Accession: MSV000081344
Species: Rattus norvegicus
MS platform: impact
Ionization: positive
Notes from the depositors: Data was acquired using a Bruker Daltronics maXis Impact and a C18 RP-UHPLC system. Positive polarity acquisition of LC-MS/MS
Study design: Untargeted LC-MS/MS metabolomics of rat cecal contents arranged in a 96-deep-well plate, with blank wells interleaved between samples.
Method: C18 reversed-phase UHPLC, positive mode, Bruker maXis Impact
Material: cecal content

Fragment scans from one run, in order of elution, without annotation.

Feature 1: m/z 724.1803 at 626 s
87.0443 59
117.0904 74
175.1323 76
233.1762 60
389.2504 71
409.2612 57
438.2844 55
447.2954 100
467.3107 68
496.3306 68
505.3326 51
563.3755 57
621.4186 61
679.4590 58

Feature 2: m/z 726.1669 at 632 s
175.1332 12
380.2479 18
389.2501 14
409.2682 14
438.2888 14
438.7899 13
447.2943 17
467.3088 17
467.8121 11
496.3304 15
505.3325 13
621.4191 12
679.4533 11
726.1710 100

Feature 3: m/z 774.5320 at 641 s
99.0800 7
117.0904 9
175.1336 7
409.2716 8
419.2621 8
424.2726 7
447.2985 7
453.2937 7
467.3096 7
563.3750 6
569.3775 7
725.4952 7
725.8434 8
774.5308 100

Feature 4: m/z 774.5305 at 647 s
117.0908 7
157.1219 11
175.1343 9
186.1242 10
233.1756 6
409.2697 10
424.2716 10
424.7692 6
447.2957 8
505.3326 7
511.3397 8
725.4979 10
725.8289 6
774.5312 100

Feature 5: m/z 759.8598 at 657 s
99.0809 6
117.0906 9
375.2370 6
402.2550 5
409.2696 6
438.2950 9
460.3035 6
467.3057 7
491.3186 6
518.3435 7
547.3653 7
621.4148 6
724.4933 5
759.8569 100

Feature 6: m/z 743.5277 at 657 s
117.0897 58
157.1039 61
233.1766 100
409.2664 84
438.2863 91
505.3303 66
525.3577 80
563.3770 90
621.4208 60
679.4638 84
737.5054 86
740.1702 63
740.5074 98
740.8420 58

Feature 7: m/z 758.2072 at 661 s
99.0812 65
117.0907 100
175.1351 56
402.2620 50
431.2789 49
433.2781 57
438.2858 61
447.2936 53
460.2984 47
505.3358 49
525.3589 61
607.4044 47
723.4918 50
737.5038 61

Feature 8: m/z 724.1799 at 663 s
157.1059 63
175.1328 75
186.1245 74
380.2512 67
389.2540 72
409.2674 65
438.2893 81
447.2914 80
467.3143 63
467.8165 71
505.3355 89
563.3785 100
679.4586 67
721.4834 98

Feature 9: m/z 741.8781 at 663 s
117.0903 74
175.1333 65
186.1251 62
233.1767 57
409.2673 100
438.2918 74
447.2934 72
467.3097 85
496.3324 62
496.8362 83
505.3347 64
525.3517 56
563.3814 62
737.5063 79

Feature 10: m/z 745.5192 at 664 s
117.0903 16
409.2670 13
438.2898 17
447.2907 10
467.3134 12
496.3328 11
496.8347 9
525.3500 13
525.8573 11
563.3724 9
621.4174 10
679.4621 12
737.5037 15
745.5191 100

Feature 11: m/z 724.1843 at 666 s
117.0921 57
158.9653 53
380.2461 51
389.2486 46
438.2823 58
447.2952 45
467.3062 83
496.3285 48
525.3484 39
563.3594 54
679.4612 61
721.4804 71
721.8257 100
722.1598 64

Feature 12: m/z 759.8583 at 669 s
117.0911 5
175.1330 8
402.2610 5
431.2783 5
433.2753 6
438.7906 5
460.3014 8
489.3211 5
489.8234 5
496.3292 6
518.3360 4
737.5135 5
756.4801 4
759.8578 100

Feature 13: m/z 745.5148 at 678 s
380.2475 12
389.2520 9
409.2669 16
438.2869 13
438.7887 9
447.2905 10
467.3090 16
496.3288 16
505.3352 10
525.3524 12
554.3734 9
679.4567 10
737.4994 12
745.5151 100

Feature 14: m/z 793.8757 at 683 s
117.0903 8
175.1353 6
226.9506 5
424.2761 5
431.2775 6
438.2905 9
453.2924 6
467.3057 8
656.4487 5
744.8490 12
745.1814 13
745.5224 7
767.5132 5
793.8795 100

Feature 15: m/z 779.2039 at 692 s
117.0913 6
373.2420 6
389.2547 7
433.2778 10
460.8028 9
467.3141 7
467.8084 7
489.3198 9
496.3371 6
496.8345 6
505.3336 5
525.3473 6
547.3659 12
779.2030 100

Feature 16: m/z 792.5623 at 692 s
90.9771 62
115.0735 51
157.1254 71
175.1325 83
226.9517 100
433.2789 55
453.3006 53
467.3084 91
511.3353 99
598.4089 55
744.8450 86
745.1771 55
789.5246 58
789.8765 80

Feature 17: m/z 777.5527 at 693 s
117.0907 100
158.9638 57
175.1326 65
226.9534 96
402.2506 79
438.2858 71
447.2885 46
467.3041 59
491.3235 56
505.3313 55
679.4627 47
723.4897 70
774.8571 47
775.1944 79

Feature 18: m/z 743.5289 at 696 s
175.1324 50
186.1253 64
331.2150 60
380.2466 73
389.2496 88
409.2687 100
409.7740 72
438.2888 88
447.2911 87
467.3093 96
496.3263 55
505.3296 50
563.3734 67
679.4633 59

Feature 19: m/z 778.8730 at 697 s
99.0791 8
115.0768 7
117.0910 12
186.1261 10
226.9560 10
402.2664 8
467.3093 10
496.3293 12
518.3386 10
518.8476 6
547.3561 7
621.4246 7
775.5226 6
778.8701 100

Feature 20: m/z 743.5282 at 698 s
117.0901 57
175.1332 58
389.2524 59
409.2626 68
438.2870 99
447.2928 77
467.3074 100
467.8092 60
496.3265 86
525.3558 50
563.3742 74
621.4144 61
679.4593 86
737.5007 58

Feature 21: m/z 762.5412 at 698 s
158.9633 50
175.1320 39
226.9523 100
233.1751 36
380.2490 40
409.2724 59
467.3067 37
496.8306 34
525.3463 52
563.3760 42
737.5013 52
759.8521 45
760.1760 40
760.8530 49

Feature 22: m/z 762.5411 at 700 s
117.0914 77
175.1340 70
186.1248 70
226.9503 100
409.2705 70
438.7926 80
467.3058 81
467.8136 82
496.3278 77
496.8284 91
525.3562 86
759.5206 69
759.8585 74
760.1795 82

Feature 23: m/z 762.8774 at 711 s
117.0912 97
175.1312 56
409.2664 100
438.2887 87
447.2880 61
467.3107 99
496.3303 70
496.8289 63
505.3342 96
525.3544 88
525.8553 68
563.3793 68
679.4573 67
737.5034 72

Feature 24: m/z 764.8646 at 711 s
117.0895 11
226.9507 13
389.2511 8
409.2670 10
438.2896 14
438.7950 9
447.2945 9
467.3093 12
467.8120 12
496.3329 12
496.8326 10
525.3505 11
554.3788 8
764.8636 100

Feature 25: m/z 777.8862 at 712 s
117.0920 67
157.1188 41
158.9644 57
175.1330 41
226.9541 100
306.8947 41
409.2660 51
431.2785 78
438.2884 47
438.7872 45
439.8001 39
460.2994 52
525.3569 46
547.3611 56

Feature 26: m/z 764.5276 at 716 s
117.0898 7
186.1254 6
226.9521 8
389.2514 6
409.2673 8
438.2863 8
447.2950 7
467.3098 8
496.3328 10
505.3350 6
525.3538 9
679.4604 8
737.5068 7
764.5291 100

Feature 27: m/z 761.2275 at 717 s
175.1324 51
351.2242 45
380.2468 48
380.7459 51
409.2689 100
438.2881 62
447.2878 64
467.3101 72
496.3300 74
496.8287 45
505.3340 44
525.3516 66
525.8580 62
679.4611 47

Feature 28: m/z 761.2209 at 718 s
99.0804 43
117.0926 48
380.2455 53
389.2509 69
409.2668 68
438.2863 75
447.2928 48
467.3155 78
496.3303 67
505.3331 46
525.3515 100
621.4177 43
679.4565 41
737.5007 47
